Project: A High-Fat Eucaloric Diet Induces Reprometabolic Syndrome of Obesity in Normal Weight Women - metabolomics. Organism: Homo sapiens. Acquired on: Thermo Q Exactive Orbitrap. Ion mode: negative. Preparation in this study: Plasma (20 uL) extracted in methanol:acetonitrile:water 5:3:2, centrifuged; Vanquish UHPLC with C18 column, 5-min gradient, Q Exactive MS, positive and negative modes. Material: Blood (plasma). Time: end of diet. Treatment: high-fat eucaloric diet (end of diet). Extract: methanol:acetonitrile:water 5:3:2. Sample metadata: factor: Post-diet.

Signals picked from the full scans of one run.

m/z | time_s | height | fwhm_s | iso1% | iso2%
189.058 | 113 | 5.8e4 | 5 | - | -
117.931 | 113 | 5.4e4 | 4 | - | -
622.374 | 113 | 5.4e4 | 9 | - | -
134.024 | 113 | 5.2e4 | 4 | - | -
511.130 | 113 | 4.8e4 | 2 | - | -
194.103 | 113 | 1.2e5 | 7 | - | -
243.071 | 113 | 1.2e5 | 3 | - | -
120.941 | 113 | 8.1e4 | 3 | - | -
139.039 | 113 | 6.6e4 | 13 | - | -
622.336 | 113 | 6.0e4 | 6 | - | -
180.972 | 113 | 3.1e5 | 6 | - | -
76.968 | 113 | 1.7e5 | 4 | - | -
315.182 | 113 | 1.6e5 | 3 | - | -
143.070 | 113 | 1.3e5 | 14 | - | -
215.165 | 113 | 1.2e5 | 4 | - | -
278.052 | 113 | 9.6e4 | 4 | - | -
329.234 | 113 | 8.5e4 | 9 | - | -
243.079 | 113 | 7.2e4 | 3 | - | -
155.070 | 113 | 6.8e4 | 9 | - | -
337.009 | 113 | 6.8e4 | 4 | - | -
389.237 | 113 | 6.1e4 | 7 | - | -
143.045 | 113 | 5.8e4 | 13 | - | -
648.353 | 113 | 4.8e4 | 5 | - | -
568.363 | 113 | 3.6e5 | 8 | 33 | -
182.988 | 113 | 2.0e5 | 5 | - | -
704.379 | 113 | 1.8e5 | 10 | 45 | -
554.347 | 113 | 1.7e5 | 5 | 31 | -
194.988 | 113 | 1.3e5 | 6 | - | -
222.071 | 113 | 1.2e5 | 4 | - | -
595.495 | 113 | 9.9e4 | 4 | - | -
122.974 | 113 | 9.4e4 | 13 | - | -
595.289 | 113 | 9.2e4 | 1 | - | -
313.239 | 113 | 6.8e4 | 5 | - | -
676.347 | 113 | 5.4e4 | 7 | - | -
145.032 | 113 | 4.2e4 | 6 | - | -
664.348 | 114 | 2.8e5 | 8 | 40 | -
118.931 | 114 | 2.8e5 | 10 | - | -
634.337 | 114 | 2.5e5 | 8 | 38 | -
321.174 | 114 | 2.1e5 | 2 | - | -
452.279 | 114 | 1.7e5 | 5 | - | -
619.289 | 114 | 1.7e5 | 2 | - | -
582.378 | 114 | 1.2e5 | 9 | - | -
512.300 | 114 | 1.2e5 | 4 | - | -
626.332 | 114 | 1.2e5 | 6 | - | -
590.311 | 114 | 9.1e4 | 5 | - | -
650.368 | 114 | 8.8e4 | 10 | - | -
181.086 | 114 | 6.2e4 | 7 | - | -
594.342 | 114 | 6.1e4 | 1 | - | -
248.080 | 114 | 3.2e5 | 3 | 22 | -
583.257 | 114 | 2.5e5 | 2 | 38 | -
135.894 | 114 | 2.3e5 | 10 | - | -
225.062 | 114 | 2.3e5 | 2 | - | -
211.046 | 114 | 2.3e5 | 2 | - | -
551.254 | 114 | 2.2e5 | 2 | 44 | -
116.923 | 114 | 2.2e5 | 10 | - | -
524.300 | 114 | 1.9e5 | 8 | 26 | -
469.172 | 114 | 1.5e5 | 2 | - | -
241.039 | 114 | 1.2e5 | 3 | - | -
662.332 | 114 | 1.1e5 | 10 | - | -
167.071 | 114 | 8.2e4 | 10 | - | -
744.410 | 114 | 8.2e4 | 10 | - | -
169.086 | 114 | 6.9e4 | 12 | - | -
253.144 | 114 | 6.4e4 | 5 | - | -
113.060 | 114 | 6.3e4 | 19 | - | -
196.901 | 114 | 6.1e4 | 4 | - | -
720.409 | 114 | 4.8e4 | 2 | - | -
291.200 | 114 | 3.7e5 | 2 | 19 | -
379.157 | 114 | 1.0e5 | 1 | - | -
223.028 | 114 | 9.3e4 | 3 | - | -
636.352 | 114 | 8.8e4 | 5 | - | -
116.924 | 115 | 1.7e5 | 11 | - | -
255.161 | 115 | 1.3e5 | 6 | - | -
137.891 | 115 | 8.1e4 | 10 | - | -
157.068 | 115 | 6.3e4 | 3 | - | -
107.037 | 115 | 4.7e4 | 2 | - | -
117.931 | 115 | 4.2e4 | 2 | - | -
261.026 | 115 | 1.1e5 | 6 | - | -
291.146 | 115 | 9.2e4 | 3 | - | -
126.030 | 115 | 4.4e4 | 3 | - | -
101.034 | 115 | 4.1e4 | 3 | - | -
243.160 | 115 | 3.0e5 | 4 | 17 | -
138.019 | 115 | 2.7e5 | 5 | - | -
421.227 | 116 | 2.1e5 | 2 | - | -
397.227 | 116 | 2.1e5 | 2 | - | -
323.190 | 116 | 1.8e5 | 2 | - | -
156.066 | 116 | 1.1e5 | 2 | - | -
253.094 | 116 | 1.0e5 | 6 | - | -
441.253 | 116 | 9.2e4 | 1 | - | -
183.012 | 116 | 7.8e4 | 4 | - | -
305.161 | 116 | 5.7e4 | 2 | - | -
100.984 | 116 | 4.2e4 | 3 | - | -
221.131 | 116 | 4.1e4 | 5 | - | -
305.216 | 116 | 1.2e5 | 3 | - | -
393.172 | 116 | 1.1e5 | 2 | - | -
931.496 | 116 | 7.8e4 | 4 | 54 | -
485.280 | 116 | 5.6e4 | 1 | - | -
313.115 | 116 | 4.7e4 | 5 | - | -
151.039 | 117 | 1.1e5 | 4 | - | -
720.898 | 117 | 8.8e4 | 2 | - | -
263.129 | 117 | 7.5e4 | 13 | - | -
